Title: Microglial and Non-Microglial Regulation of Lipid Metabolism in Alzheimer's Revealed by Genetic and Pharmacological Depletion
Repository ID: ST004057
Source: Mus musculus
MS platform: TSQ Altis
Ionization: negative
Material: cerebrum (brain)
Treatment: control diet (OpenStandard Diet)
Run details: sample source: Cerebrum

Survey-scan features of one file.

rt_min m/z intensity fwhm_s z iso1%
0.02 992.3 3.1e4 4 - -
0.03 551.6 5.5e4 3 - -
0.03 942.6 9.1e4 5 - -
0.03 644.0 6.7e4 7 - -
0.03 949.7 4.1e4 4 - -
0.04 969.9 5.3e4 5 - -
0.04 704.9 4.7e4 7 - -
0.04 549.4 4.3e4 4 - -
0.04 946.8 3.1e4 5 1 70
0.04 990.8 2.4e4 3 - -
0.05 764.3 7.5e4 4 - -
0.05 569.7 6.7e4 3 - -
0.05 956.3 5.0e4 3 - -
0.05 639.3 4.8e4 3 - -
0.06 622.0 9.9e4 4 - -
0.06 944.3 7.5e4 4 - -
0.06 595.0 7.4e4 4 - -
0.06 968.6 5.4e4 2 - -
0.06 516.3 5.2e4 3 - -
0.06 618.2 3.3e4 8 - -
0.06 910.9 3.0e4 7 - -
0.07 873.5 7.3e4 2 - -
0.07 736.3 7.0e4 4 - -
0.07 535.3 6.6e4 4 - -
0.07 580.4 6.2e4 4 - -
0.07 663.1 3.4e4 4 - -
0.07 925.2 3.1e4 6 - -
0.08 850.5 3.1e5 3 - -
0.08 852.4 1.6e5 3 - -
0.08 596.5 9.4e4 6 - -
0.08 702.4 6.7e4 4 - -
0.08 979.9 5.2e4 14 - -
0.08 974.4 4.8e4 5 - -
0.08 905.4 3.9e4 4 - -
0.08 953.3 3.6e4 6 - -
0.08 754.6 7.1e4 3 - -
0.08 617.6 7.0e4 12 - -
0.08 703.8 6.8e4 3 - -
0.08 577.5 6.1e4 3 - -
0.08 922.1 5.8e4 11 - -
0.08 933.8 4.3e4 5 - -
0.08 508.0 4.2e4 3 - -
0.08 958.1 2.0e4 5 - -
0.09 525.3 8.2e4 3 - -
0.09 675.4 7.5e4 6 - -
0.09 842.0 6.4e4 8 - -
0.09 690.0 6.2e4 6 - -
0.09 713.2 5.6e4 3 - -
0.09 987.9 5.5e4 5 - -
0.09 512.2 4.2e4 5 - -
0.09 941.0 3.9e4 5 - -
0.10 516.8 1.1e5 4 - -
0.10 664.8 7.6e4 6 - -
0.10 740.5 7.4e4 4 - -
0.10 603.6 7.2e4 6 - -
0.10 966.6 6.9e4 3 - -
0.10 716.8 6.2e4 5 - -
0.10 924.2 5.8e4 5 - -
0.10 681.8 5.6e4 5 - -
0.10 831.8 5.5e4 7 - -
0.10 951.1 5.1e4 2 - -
0.10 977.7 5.0e4 6 - -
0.10 805.3 4.9e4 4 - -
0.10 974.9 4.6e4 4 - -
0.10 955.4 4.4e4 7 1 78
0.11 721.2 9.8e4 11 - -
0.11 722.0 8.8e4 5 - -
0.11 773.2 8.3e4 5 - -
0.11 756.6 8.3e4 5 - -
0.11 689.3 8.1e4 5 - -
0.11 586.4 7.3e4 5 - -
0.11 897.7 5.8e4 7 - -
0.11 631.6 5.8e4 5 - -
0.11 781.9 5.1e4 6 - -
0.11 959.6 4.9e4 5 - -
0.11 925.7 4.0e4 11 - -
0.11 997.2 3.9e4 6 - -
0.12 854.6 8.3e4 10 - -
0.12 939.2 8.2e4 4 1 42
0.12 743.0 7.7e4 5 - -
0.12 944.2 7.1e4 4 - -
0.12 648.7 7.0e4 9 - -
0.12 716.1 7.0e4 3 - -
0.12 581.3 6.6e4 6 - -
0.12 585.4 5.0e4 3 - -
0.12 898.3 4.2e4 6 - -
0.12 523.9 4.1e4 6 - -
0.12 989.1 3.1e4 4 - -
0.13 764.5 1.2e5 6 - -
0.13 600.2 7.8e4 6 - -
0.13 976.7 7.5e4 4 - -
0.13 655.4 7.1e4 10 - -
0.13 629.1 6.9e4 7 - -
0.13 608.6 6.9e4 9 - -
0.13 569.1 6.5e4 2 - -
0.13 741.6 6.1e4 8 - -
0.13 653.6 4.9e4 4 - -
0.13 957.6 4.8e4 4 - -
0.13 944.7 4.6e4 7 - -
0.13 525.0 8.5e4 7 - -
0.13 754.4 7.8e4 4 - -
0.13 829.7 7.5e4 4 - -
0.13 828.6 7.2e4 2 - -
0.13 702.9 7.2e4 4 - -
0.13 803.3 6.8e4 4 - -
0.13 682.7 6.7e4 8 - -
0.13 935.6 6.6e4 8 - -
0.13 662.6 6.5e4 3 - -
0.13 907.9 6.5e4 12 - -
0.13 915.8 4.8e4 4 - -
0.13 996.3 4.8e4 4 - -
0.13 973.0 3.0e4 2 - -
0.13 992.9 2.4e4 7 - -
0.14 659.7 9.0e4 6 - -
0.14 553.7 8.6e4 3 - -
0.14 562.2 8.5e4 4 - -
0.14 536.1 8.1e4 3 - -
0.14 674.0 6.7e4 6 - -
0.14 652.1 6.4e4 3 - -
0.14 714.5 5.8e4 3 - -
0.14 706.9 5.8e4 4 - -
0.14 946.8 5.6e4 5 - -
0.14 967.3 5.1e4 7 - -
0.14 599.0 5.1e4 4 - -
0.14 977.3 4.2e4 4 - -
0.14 786.1 3.8e4 5 - -
0.15 874.5 7.9e4 5 - -
0.15 512.5 7.6e4 9 - -
0.15 712.2 7.1e4 4 - -
0.15 869.5 6.7e4 9 - -
0.15 867.6 6.6e4 12 - -
0.15 666.7 6.2e4 7 - -
0.15 669.2 5.4e4 5 - -
0.15 990.7 4.1e4 5 - -
0.15 988.1 3.3e4 3 - -
0.16 707.5 1.8e5 2 - -
0.16 702.5 1.8e5 2 - -
0.16 520.7 1.0e5 15 - -
0.16 879.7 1.0e5 17 - -
0.16 742.1 9.7e4 11 - -
0.16 924.7 8.3e4 5 - -
0.16 607.7 7.6e4 6 - -
0.16 704.4 6.6e4 3 - -
0.16 641.7 6.6e4 7 - -
0.16 614.2 6.3e4 2 - -
0.16 993.5 6.2e4 7 - -
0.16 985.0 5.5e4 7 - -
0.16 644.4 5.4e4 4 - -
0.16 926.6 5.3e4 9 - -
0.16 567.5 4.5e4 4 - -
0.16 939.1 4.1e4 6 - -
0.17 934.2 9.4e4 4 - -
0.17 852.1 7.8e4 11 - -
0.17 619.1 7.1e4 3 - -
0.17 948.9 6.7e4 4 - -
0.17 500.4 6.6e4 3 - -
0.17 952.6 6.3e4 9 - -
0.17 974.5 5.3e4 3 - -
0.17 951.9 5.2e4 4 - -
0.17 955.8 5.0e4 8 - -
0.17 597.9 4.5e4 7 - -
0.17 631.9 3.1e4 5 - -
0.18 740.9 8.3e4 6 - -
0.18 927.7 6.5e4 6 - -
0.18 994.3 6.5e4 5 - -
0.18 634.7 6.5e4 6 - -
0.18 926.2 6.5e4 6 - -
0.18 611.5 6.1e4 11 - -
0.18 941.6 5.9e4 9 - -
0.18 972.0 5.3e4 6 - -
0.18 895.7 5.3e4 5 - -
0.18 970.5 4.8e4 3 - -
0.18 830.1 4.1e4 4 - -
0.18 914.9 3.3e4 6 - -
0.18 931.2 3.2e4 4 - -
0.18 605.1 7.1e4 13 1 60
0.18 807.9 5.9e4 5 - -
0.18 990.4 4.9e4 6 - -
0.18 665.9 3.4e4 6 - -
0.18 930.7 3.1e4 4 - -
0.19 501.6 9.1e4 5 - -
0.19 705.1 7.7e4 6 - -
0.19 656.2 7.4e4 4 - -
0.19 572.2 6.9e4 6 - -
0.19 640.4 6.2e4 7 - -
0.19 527.0 5.9e4 10 - -
0.19 992.5 5.7e4 12 - -
0.19 568.6 5.0e4 7 - -
0.19 988.5 4.5e4 4 - -
0.20 763.0 1.1e5 3 - -
0.20 722.9 9.3e4 3 - -
0.20 878.9 9.1e4 5 - -
0.20 549.6 8.4e4 11 - -
0.20 570.0 7.9e4 5 - -
0.20 916.6 7.7e4 12 - -
0.20 944.9 6.9e4 4 - -
0.20 697.5 6.5e4 8 - -
0.20 925.4 6.3e4 6 - -
0.20 912.6 5.7e4 14 - -
0.20 627.9 5.2e4 5 - -
0.20 931.8 4.7e4 9 - -
0.20 901.2 4.5e4 11 - -
0.20 918.1 4.2e4 3 - -
0.20 960.0 3.8e4 7 - -
0.20 937.7 2.9e4 6 - -
0.21 728.7 1.5e5 4 - -
0.21 693.9 1.4e5 2 - -
0.21 876.4 1.0e5 2 - -
0.21 716.6 1.0e5 14 - -
0.21 661.6 9.9e4 9 - -
0.21 517.6 8.1e4 6 - -
0.21 663.8 7.7e4 7 - -
0.21 815.6 7.7e4 4 - -
0.21 907.6 7.7e4 10 - -
0.21 511.5 7.6e4 4 - -
0.21 628.7 7.5e4 8 - -
0.21 667.3 7.0e4 7 - -
0.21 915.4 6.7e4 6 - -
0.21 509.8 5.9e4 17 - -
0.21 996.6 4.8e4 7 1 99
0.21 957.3 4.4e4 5 - -
0.22 529.4 3.6e5 2 1 41
0.22 532.2 1.6e5 4 - -
0.22 534.2 1.5e5 3 - -
0.22 527.4 1.4e5 2 - -
0.22 528.1 1.2e5 3 - -
0.22 536.2 1.1e5 4 - -
0.22 695.7 9.2e4 4 - -
0.22 927.0 8.4e4 8 - -
0.22 669.8 8.4e4 4 - -
0.22 627.4 8.0e4 13 - -
0.22 644.8 7.8e4 5 - -
0.22 914.4 5.9e4 3 - -
0.22 893.5 5.7e4 7 - -
0.22 968.4 5.6e4 10 - -
0.22 951.3 4.6e4 8 - -
0.22 999.5 4.4e4 3 - -
0.22 983.0 4.0e4 2 - -
0.23 814.6 1.4e5 9 1 41
0.23 661.2 1.0e5 5 - -
0.23 777.4 9.4e4 7 - -
0.23 521.5 8.7e4 18 - -
0.23 940.0 7.9e4 3 - -
0.23 675.7 7.4e4 11 - -
0.23 799.0 7.0e4 6 - -
0.23 603.8 6.7e4 6 - -
0.23 961.3 6.5e4 11 - -
0.23 978.7 6.0e4 8 - -
0.23 980.5 5.6e4 13 - -
0.23 511.2 5.6e4 8 - -
0.23 959.2 5.2e4 5 - -
0.23 712.3 4.6e4 4 - -
0.23 525.9 4.5e4 7 - -
0.23 904.0 4.3e4 3 - -
0.23 953.1 4.0e4 2 - -
0.23 568.2 3.5e4 5 - -
0.23 804.6 1.7e5 3 - -
0.23 782.6 1.2e5 4 - -
0.23 781.7 1.1e5 5 - -
0.23 743.5 1.0e5 2 - -
0.23 507.5 9.1e4 17 - -
0.23 677.6 9.0e4 10 - -
0.23 689.0 8.8e4 5 - -
0.23 652.1 7.6e4 7 - -
0.23 639.7 7.6e4 8 - -
0.23 569.6 7.4e4 13 - -
0.23 625.6 7.1e4 10 - -
0.23 633.1 6.9e4 6 - -
0.23 987.7 6.7e4 5 - -
0.23 635.3 6.3e4 6 - -
0.23 732.2 6.2e4 3 - -
0.23 654.4 5.7e4 10 - -
0.23 640.9 5.6e4 4 - -
0.23 995.9 5.1e4 3 - -
0.24 920.6 1.2e5 4 - -
0.24 793.5 1.1e5 3 - -
0.24 579.6 1.1e5 14 - -
0.24 699.4 1.1e5 6 - -
0.24 916.4 9.7e4 5 - -
0.24 629.1 8.9e4 5 - -
0.24 713.8 8.3e4 5 - -
0.24 689.5 7.9e4 11 - -
0.24 584.3 7.6e4 6 - -
0.24 680.3 7.3e4 11 - -
0.24 618.6 6.8e4 9 - -
0.24 997.2 6.7e4 4 - -
0.24 981.2 6.5e4 4 1 95
0.24 829.3 5.9e4 6 - -
0.24 827.7 5.6e4 7 - -
0.24 953.7 4.8e4 4 - -
0.24 936.1 4.7e4 4 - -
0.24 994.9 4.5e4 6 - -
0.24 897.3 4.4e4 11 - -
0.25 723.5 1.3e5 9 1 69
0.25 552.1 1.1e5 2 - -
0.25 858.7 1.0e5 4 - -
0.25 856.6 1.0e5 7 - -
0.25 973.6 9.4e4 2 - -
0.25 891.8 9.0e4 6 - -
0.25 691.6 6.5e4 5 - -
0.25 957.6 5.7e4 4 - -
0.26 590.7 1.1e5 8 - -
0.26 673.5 1.0e5 27 - -
0.26 797.8 9.3e4 3 - -
0.26 680.8 8.2e4 6 - -
0.26 631.5 7.9e4 10 - -
0.26 638.0 7.0e4 5 - -
0.26 928.5 6.7e4 3 - -
0.26 595.2 5.9e4 4 - -
0.26 919.4 5.2e4 18 - -
0.26 946.2 5.0e4 6 - -
0.26 950.5 5.0e4 7 - -
0.26 956.1 4.0e4 4 - -
0.27 822.3 1.3e5 4 - -
0.27 646.4 1.0e5 6 - -
0.27 799.9 9.5e4 4 - -
0.27 739.1 9.3e4 4 - -
0.27 609.2 9.1e4 14 - -
0.27 652.8 8.4e4 4 - -
0.27 756.4 8.2e4 8 - -
0.27 648.4 8.1e4 3 - -
0.27 613.3 7.9e4 5 - -
0.27 944.4 7.8e4 5 - -
0.27 540.0 7.8e4 6 - -
0.27 663.5 7.0e4 4 - -
0.27 900.3 6.7e4 7 - -
0.27 612.4 6.7e4 6 - -
0.27 960.6 5.6e4 4 - -
0.27 696.1 4.9e4 3 - -
0.27 920.9 3.7e4 3 - -
0.28 825.6 1.8e5 7 - -
0.28 826.6 1.5e5 10 1 59
0.28 830.6 1.5e5 2 - -
0.28 828.5 1.3e5 3 1 82
0.28 693.1 1.2e5 5 - -
0.28 773.5 1.1e5 8 - -
0.28 594.7 1.1e5 7 - -
0.28 722.0 1.0e5 3 - -
0.28 725.6 9.4e4 4 - -
0.28 771.7 8.7e4 9 - -
0.28 720.1 8.5e4 7 - -
0.28 698.8 8.4e4 5 - -
0.28 755.5 7.9e4 5 - -
0.28 911.8 7.5e4 3 - -
0.28 614.3 7.3e4 4 - -
0.28 583.7 6.6e4 3 - -
0.28 672.4 5.4e4 3 - -
0.28 873.8 4.6e4 7 - -
0.28 683.0 4.1e4 3 - -
0.28 544.7 2.2e5 20 - -
0.28 820.6 1.8e5 15 - -
0.28 765.5 1.3e5 17 - -
0.28 720.9 1.2e5 4 - -
0.28 515.7 1.2e5 3 - -
0.28 529.8 9.7e4 11 - -
0.28 743.2 9.3e4 4 - -
0.28 655.0 7.8e4 6 - -
0.28 717.3 6.1e4 4 - -
0.28 698.2 6.0e4 6 - -
0.28 988.9 5.3e4 8 - -
0.28 726.1 5.3e4 6 - -
0.28 903.6 5.2e4 4 - -
0.28 881.0 4.8e4 5 - -
0.28 969.1 4.4e4 7 - -
0.28 988.2 4.4e4 4 - -
0.28 991.0 3.5e4 7 - -
0.29 695.4 1.1e5 10 - -
0.29 735.7 1.1e5 11 - -
0.29 793.4 1.1e5 9 - -
0.29 715.0 1.0e5 3 - -
0.29 682.5 8.5e4 8 - -
0.29 971.3 8.2e4 4 - -
0.29 667.2 7.5e4 6 - -
0.29 677.0 7.1e4 3 - -
0.29 902.7 5.1e4 4 - -
0.29 670.3 5.0e4 6 - -
0.29 991.6 4.5e4 7 - -
0.29 910.0 4.1e4 9 - -
0.30 891.4 1.1e5 4 - -
0.30 500.7 1.1e5 8 - -
0.30 862.0 9.9e4 2 - -
0.30 553.7 7.6e4 6 - -
0.30 841.0 7.3e4 5 - -
0.30 634.0 6.8e4 5 - -
0.30 588.3 6.7e4 3 - -
0.30 671.7 6.2e4 7 - -
0.30 622.3 4.5e4 10 - -
0.31 857.5 1.1e5 13 - -
0.31 986.7 7.2e4 8 1 92
0.31 714.2 6.9e4 10 - -
0.31 735.1 6.5e4 7 - -
0.31 803.9 6.2e4 3 - -
0.31 855.5 6.2e4 11 - -
0.31 998.6 6.0e4 5 - -
0.31 874.1 5.9e4 3 - -
0.31 901.4 5.3e4 9 - -
0.31 925.1 4.7e4 9 - -
0.32 505.3 2.1e5 4 - -
0.32 513.3 1.8e5 4 - -
0.32 760.6 1.5e5 4 - -
